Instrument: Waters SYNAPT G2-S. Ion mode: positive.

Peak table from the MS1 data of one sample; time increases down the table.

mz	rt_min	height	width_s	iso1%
200.1518	4.32	1.3e3	17	-
598.3334	4.39	2.1e3	30	-
137.1089	4.39	2.0e3	42	-
616.3437	4.39	1.8e3	33	-
328.1567	4.39	1.4e3	21	-
294.2297	4.39	1.2e3	42	-
175.1114	4.39	1.2e3	17	-
120.0198	4.47	6.9e3	25	-
135.0669	4.47	2.6e3	21	-
198.9680	4.47	2.4e3	25	-
335.0062	4.47	1.7e3	17	-
628.5362	4.47	1.4e3	16	-
200.9660	4.47	1.1e3	16	-
235.0140	4.53	6.2e3	29	-
690.2822	4.53	5.2e3	25	39
564.2499	4.53	3.1e3	30	-
137.1260	4.53	3.0e3	21	-
137.0772	4.53	2.4e3	25	-
274.2010	4.53	2.1e3	21	-
137.1940	4.53	2.0e3	21	-
468.3071	4.53	2.0e3	33	-
608.3063	4.53	1.9e3	26	-
564.3160	4.53	1.7e3	38	-
674.3073	4.53	1.4e3	17	-
174.9933	4.53	1.2e3	21	-
634.2545	4.59	8.1e3	26	38
311.0313	4.59	2.3e3	21	-
845.5279	4.59	1.6e3	16	-
212.9575	4.59	1.6e3	16	-
137.2747	4.59	1.5e3	21	-
137.3001	4.59	1.4e3	21	-
515.5367	4.59	1.4e3	138	-
492.2778	4.59	1.2e3	33	-
159.0280	4.67	6.0e3	29	-
381.2507	4.67	4.8e3	21	-
137.3193	4.67	2.7e3	21	-
618.2817	4.67	2.5e3	21	-
779.1480	4.67	2.5e3	106	76
309.0475	4.67	2.0e3	17	-
409.2811	4.67	2.0e3	16	-
835.2451	4.67	1.9e3	46	-
619.2827	4.67	1.8e3	16	-
798.5340	4.67	1.4e3	16	-
181.0093	4.67	1.2e3	16	-
437.2851	4.67	9.9e2	21	-
360.3621	4.73	8.8e3	319	31
291.0483	4.73	3.5e3	12	-
326.3775	4.73	2.2e3	114	-
217.1046	4.73	1.2e3	17	-
516.2506	4.73	9.7e2	26	-
574.3120	4.73	9.2e2	21	-
592.2634	4.82	6.1e3	21	39
550.6272	4.82	3.0e3	262	44
486.5019	4.82	1.6e3	254	-
346.3101	4.82	1.2e3	97	-
834.2372	4.88	7.8e3	186	-
176.1284	4.88	5.1e3	16	-
465.2391	4.88	3.7e3	21	-
311.2363	4.88	3.3e3	29	-
342.2277	4.88	2.8e3	17	-
458.4708	4.88	2.4e3	105	-
762.2164	4.88	2.2e3	101	-
580.3042	4.88	1.8e3	33	-
173.0711	4.96	8.2e3	17	-
106.0503	4.96	4.4e3	29	-
782.5643	4.96	3.4e3	47	-
751.2297	4.96	3.3e3	97	-
302.1957	4.96	3.1e3	21	-
552.3059	4.96	2.9e3	54	-
343.2958	4.96	2.3e3	38	-
539.3451	4.96	1.7e3	21	-
371.3260	4.96	1.7e3	59	-
196.1127	4.96	1.3e3	17	-
664.4558	4.96	1.3e3	189	-
177.1279	4.96	1.3e3	17	-
144.0661	4.96	9.5e2	29	-
596.2987	5.02	8.0e3	34	44
508.3018	5.02	7.7e3	25	-
640.4011	5.02	5.4e3	17	-
332.2427	5.02	4.8e3	21	-
563.2631	5.02	4.0e3	42	-
564.2677	5.02	3.5e3	38	-
135.0306	5.02	2.5e3	17	-
298.1141	5.02	2.3e3	17	-
243.1343	5.02	1.8e3	17	-
105.0703	5.02	1.8e3	59	-
602.3439	5.02	1.7e3	30	-
149.0461	5.02	1.7e3	17	-
433.2819	5.02	1.6e3	59	-
570.2452	5.02	1.5e3	24	-
465.2848	5.02	1.2e3	38	-
269.2670	5.02	1.1e3	59	-
133.0865	5.02	1.1e3	85	-
528.2719	5.08	8.1e3	21	30
631.3457	5.08	7.2e3	29	41
159.1171	5.08	6.5e3	38	-
758.5662	5.08	5.9e3	29	52
314.1494	5.08	5.1e3	26	-
457.0890	5.08	4.6e3	26	-
584.2371	5.08	4.5e3	26	-
315.1339	5.08	4.4e3	21	-
253.1169	5.08	4.1e3	21	-
194.0674	5.08	3.7e3	21	-
173.1327	5.08	3.4e3	34	-
387.2529	5.08	3.3e3	29	-
512.3343	5.08	3.1e3	17	-
782.5684	5.08	3.0e3	29	-
343.2629	5.08	3.0e3	38	-
252.1092	5.08	2.9e3	17	-
310.2012	5.08	2.9e3	54	-
413.3038	5.08	2.9e3	33	-
406.2935	5.08	2.8e3	21	-
786.5971	5.08	2.8e3	33	73
671.3369	5.08	2.7e3	29	-
411.2891	5.08	2.3e3	26	-
225.1241	5.08	2.3e3	21	-
836.2373	5.08	2.1e3	100	-
243.1023	5.08	2.1e3	21	-
568.2641	5.08	2.0e3	26	-
252.1704	5.08	1.9e3	34	-
203.1030	5.08	1.9e3	16	-
407.2956	5.08	1.8e3	21	-
409.3091	5.08	1.8e3	17	-
201.1121	5.08	1.7e3	25	-
206.1181	5.08	1.7e3	21	-
135.1178	5.08	1.6e3	71	-
297.2174	5.08	1.6e3	54	-
215.1417	5.08	1.5e3	16	-
100.0762	5.08	1.4e3	42	-
808.5817	5.08	1.4e3	21	-
194.1173	5.08	1.1e3	80	-
666.3822	5.16	9.3e3	25	40
120.0814	5.16	8.4e3	17	-
389.2675	5.16	7.9e3	21	-
209.1540	5.16	7.8e3	33	17
703.3086	5.16	3.7e3	21	-
682.3776	5.16	3.7e3	26	-
243.0878	5.16	3.6e3	16	-
341.2473	5.16	3.3e3	25	-
324.3259	5.16	3.0e3	64	-
613.3357	5.16	2.8e3	42	-
437.3051	5.16	2.5e3	33	-
235.1476	5.16	2.2e3	21	-
325.2126	5.16	1.9e3	67	-
359.2573	5.16	1.8e3	38	-
357.0684	5.16	1.5e3	113	-
369.2421	5.16	1.4e3	45	-
121.1019	5.16	1.4e3	62	-
215.1793	5.16	1.3e3	21	-
289.2157	5.16	1.3e3	25	-
181.1702	5.16	1.3e3	113	-
427.3882	5.16	1.3e3	76	-
503.1069	5.16	1.1e3	156	-
204.1130	5.16	1.1e3	54	-
268.2635	5.22	6.3e3	64	-
627.2913	5.22	5.5e3	21	41
350.1224	5.22	5.1e3	25	-
169.1340	5.22	3.8e3	92	-
296.2945	5.22	3.0e3	59	-
624.1692	5.22	2.9e3	22	-
504.2705	5.22	2.5e3	26	-
330.2269	5.22	2.1e3	72	-
443.2174	5.22	1.6e3	33	-
212.2374	5.22	1.3e3	185	-
489.1020	5.22	1.3e3	25	-
285.3342	5.22	1.1e3	142	-
327.2024	5.22	1.1e3	37	-
109.1017	5.22	1.0e3	54	-
445.2925	5.22	1.0e3	47	-
562.3256	5.31	7.9e3	21	-
688.3408	5.31	6.7e3	26	44
560.3083	5.31	6.5e3	17	-
544.2654	5.31	5.3e3	21	-
796.5236	5.31	4.0e3	17	-
429.3201	5.31	2.8e3	17	-
416.3002	5.31	1.9e3	42	-
363.2880	5.37	7.9e3	17	-
681.2395	5.37	7.6e3	17	-
317.0630	5.37	7.4e3	17	-
155.0109	5.37	6.5e3	17	-
441.2393	5.37	6.0e3	30	-
644.3741	5.37	5.9e3	17	33
335.0733	5.37	5.8e3	17	-
421.2703	5.37	5.6e3	21	-
634.2532	5.37	3.0e3	26	-
247.1845	5.37	2.8e3	42	-
844.5223	5.37	2.1e3	17	-
381.2506	5.37	2.1e3	16	-
203.1794	5.37	1.9e3	30	-
406.3783	5.37	1.4e3	29	-
618.2807	5.37	1.3e3	21	-
189.1636	5.37	1.1e3	45	-
642.3588	5.45	4.0e3	29	25
436.1577	5.45	3.3e3	21	-
522.2808	5.45	2.8e3	21	-
258.1699	5.45	2.4e3	50	-
302.0634	5.45	1.7e3	26	-
170.1659	5.45	9.5e2	50	-
508.2592	5.45	8.2e2	34	-
247.1708	5.51	4.9e3	16	-
761.2182	5.51	3.9e3	151	33
601.2762	5.51	3.7e3	17	-
160.1337	5.51	3.2e3	38	-
327.2892	5.51	3.2e3	17	-
464.2755	5.51	3.2e3	16	-
640.3457	5.51	2.1e3	17	-
265.1547	5.51	1.3e3	21	-
492.2807	5.51	1.3e3	29	-
184.1704	5.51	1.2e3	67	-
167.1548	5.51	6.4e2	33	-
616.3440	5.57	8.1e3	21	29
633.3540	5.57	5.3e3	21	-
263.1388	5.57	3.7e3	42	26
619.2840	5.57	2.6e3	16	-
173.0926	5.57	2.6e3	16	-
685.3872	5.57	2.3e3	21	-
551.2999	5.57	2.2e3	26	-
322.2118	5.57	2.1e3	83	-
439.2892	5.57	1.6e3	38	-
209.1726	5.57	1.5e3	126	-
137.0719	5.57	9.9e2	21	-
401.2655	5.57	8.7e2	29	-
374.2532	5.65	8.8e3	21	21
337.2739	5.65	7.3e3	17	-
635.2578	5.65	3.9e3	29	-
118.0868	5.65	3.1e3	93	-
283.1222	5.65	2.3e3	83	-
249.1346	5.65	2.2e3	97	-
308.1854	5.65	2.1e3	88	-
327.1976	5.65	1.3e3	45	-
217.1058	5.65	1.2e3	62	-
539.3460	5.65	1.1e3	26	-
125.1079	5.72	4.2e3	12	-
302.2181	5.72	3.3e3	17	-
309.2179	5.72	2.5e3	75	-
258.2791	5.72	2.5e3	113	-
323.1966	5.72	2.4e3	83	-
368.4247	5.72	1.1e3	54	-
206.1180	5.72	1.0e3	21	-
136.0761	5.72	9.9e2	29	-
306.3063	5.72	9.5e2	67	-
207.0326	5.72	7.6e2	21	-
414.2831	5.72	7.5e2	21	-
613.1819	5.72	7.1e2	26	-
120.0813	5.80	9.0e3	29	-
155.0823	5.80	2.7e3	38	-
161.1078	5.80	2.6e3	22	-
166.0865	5.80	2.4e3	22	-
149.0606	5.80	2.2e3	22	-
464.2824	5.80	2.2e3	13	-
446.2698	5.80	1.9e3	50	-
319.1761	5.80	1.9e3	26	-
372.2364	5.80	1.9e3	45	-
255.1727	5.80	1.8e3	93	-
560.2717	5.80	1.6e3	38	-
671.4071	5.80	1.5e3	33	-
615.3524	5.80	7.9e2	29	-
304.2115	5.86	8.6e3	42	21
505.2074	5.86	8.4e3	21	24
213.1638	5.86	7.7e3	21	-
229.1549	5.86	7.6e3	29	17
245.1538	5.86	6.6e3	26	-
116.0711	5.86	6.0e3	38	-
259.1695	5.86	5.0e3	21	-
241.1947	5.86	4.7e3	26	-
261.1845	5.86	4.5e3	33	-
521.1790	5.86	4.0e3	21	-
239.1793	5.86	3.7e3	21	-
273.1843	5.86	3.6e3	26	-
485.2063	5.86	3.4e3	26	-
255.2100	5.86	3.3e3	62	-
313.2154	5.86	3.3e3	21	-
187.1459	5.86	3.3e3	17	-
543.1648	5.86	3.1e3	24	-
469.2318	5.86	2.7e3	29	-
489.2340	5.86	2.4e3	17	-
507.2610	5.86	2.0e3	29	-
545.1610	5.86	1.8e3	17	-
527.1903	5.86	1.8e3	33	-
254.2022	5.86	1.8e3	17	-
287.1997	5.86	1.7e3	21	-
690.3307	5.86	1.3e3	38	-
165.0685	5.86	1.3e3	29	-
489.3109	5.86	1.2e3	51	-
221.1541	5.86	1.2e3	50	-
215.1407	5.86	8.5e2	29	-
170.1296	5.86	8.4e2	33	-
393.2393	5.94	4.6e3	29	-
472.2200	5.94	2.2e3	26	-
554.2021	5.94	2.0e3	26	-
377.9650	5.94	1.9e3	16	-
348.3257	5.94	1.3e3	93	-
573.3342	5.94	1.2e3	17	-
277.1046	5.94	1.2e3	100	-
112.8962	5.94	1.1e3	34	-
701.4078	5.94	8.1e2	16	-
476.3052	5.94	7.0e2	21	-
266.1388	6.00	3.0e3	21	-
598.3359	6.00	1.8e3	26	-
321.1311	6.00	1.7e3	63	-
149.0238	6.00	1.1e3	41	-
752.2323	6.00	1.1e3	50	-
541.2607	6.00	1.0e3	16	-
613.2289	6.00	9.4e2	16	-
371.2293	6.00	8.9e2	29	-
171.1495	6.00	6.6e2	38	-
302.1956	6.06	6.5e3	29	18
721.5047	6.06	5.5e3	88	-
246.1238	6.06	5.4e3	21	-
689.3297	6.06	3.4e3	62	-
626.3668	6.06	3.0e3	12	-
176.1284	6.06	2.9e3	16	-
488.2971	6.06	2.7e3	50	-
361.3317	6.06	2.4e3	21	-
251.1368	6.06	2.2e3	21	-
570.2477	6.06	1.9e3	54	-
409.1828	6.06	1.5e3	71	-
673.3465	6.06	1.5e3	33	-
365.1566	6.06	1.5e3	84	-
132.1025	6.06	1.4e3	17	-
217.1036	6.06	1.4e3	58	-
779.1491	6.06	1.2e3	38	-
526.2525	6.06	1.0e3	41	-
129.0550	6.06	9.4e2	21	-
273.1668	6.06	8.1e2	55	-
781.1482	6.06	7.9e2	58	-
385.2735	6.14	9.1e3	21	-
430.2945	6.14	8.2e3	58	-
592.2632	6.14	8.2e3	17	-
165.1026	6.14	7.1e3	13	-
547.3543	6.14	4.2e3	17	-
261.1274	6.14	2.9e3	21	-
624.3508	6.14	2.8e3	12	-
439.3192	6.14	2.5e3	58	-
127.1234	6.14	2.5e3	17	-
525.3715	6.14	2.1e3	17	-
381.2510	6.14	2.0e3	21	-
256.9644	6.14	1.4e3	41	-
124.0249	6.14	1.3e3	137	-
668.3970	6.14	1.3e3	45	-
155.1182	6.14	1.3e3	26	-
453.2092	6.14	1.2e3	96	-
508.3023	6.20	7.9e3	17	-
584.2363	6.20	7.2e3	17	-
528.2711	6.20	7.2e3	21	-
568.2634	6.20	5.6e3	17	-
106.0504	6.20	4.0e3	17	-
564.2679	6.20	3.7e3	21	-
441.2395	6.20	3.1e3	22	-
661.2734	6.20	2.9e3	33	-
553.2728	6.20	2.8e3	24	-
311.2365	6.20	2.5e3	21	-
244.1544	6.20	2.0e3	26	-
465.2395	6.20	2.0e3	17	-
706.1308	6.20	7.8e2	26	-
681.2403	6.28	6.1e3	17	-
287.2369	6.28	5.3e3	17	-
153.0412	6.28	3.9e3	13	-
363.2866	6.28	3.7e3	17	-
677.2435	6.28	3.7e3	22	-
697.2128	6.28	3.6e3	26	-
335.0733	6.28	3.1e3	22	-
421.2714	6.28	2.8e3	17	-
137.3188	6.28	2.2e3	21	-
751.5618	6.28	8.7e2	17	-
269.0878	6.34	9.1e3	17	-
235.0139	6.34	8.5e3	24	-
339.2892	6.34	8.3e3	25	23
120.0197	6.34	8.0e3	21	-
581.3085	6.34	7.2e3	17	-
635.1356	6.34	6.0e3	17	-
504.2705	6.34	5.5e3	41	-
563.2958	6.34	5.3e3	21	-
137.3017	6.34	2.6e3	17	-
637.2720	6.34	2.4e3	25	-
327.1403	6.34	2.2e3	24	-
219.0365	6.34	1.9e3	21	-
458.3466	6.34	1.6e3	24	-
137.3410	6.34	1.5e3	25	-
633.3555	6.34	1.4e3	21	-
137.3333	6.34	1.3e3	29	-
307.6618	6.34	9.4e2	25	-
705.1310	6.34	9.2e2	38	-
100.0764	6.34	8.7e2	33	-
555.2936	6.43	8.1e3	24	29
537.2812	6.43	5.9e3	16	42
313.0516	6.43	3.9e3	33	-
619.0870	6.43	3.4e3	21	-
328.1753	6.43	2.6e3	24	-
367.0549	6.43	2.4e3	24	-
337.2741	6.43	2.4e3	21	-
165.1026	6.49	6.6e3	12	-
444.7336	6.49	5.2e3	16	-
290.1964	6.49	3.7e3	16	-
611.2568	6.49	3.3e3	12	-
467.1902	6.49	1.2e3	42	-
307.2011	6.49	8.8e2	46	-
360.1771	6.49	7.6e2	29	-
371.2260	6.49	7.4e2	24	-
176.0377	6.55	4.1e3	16	-
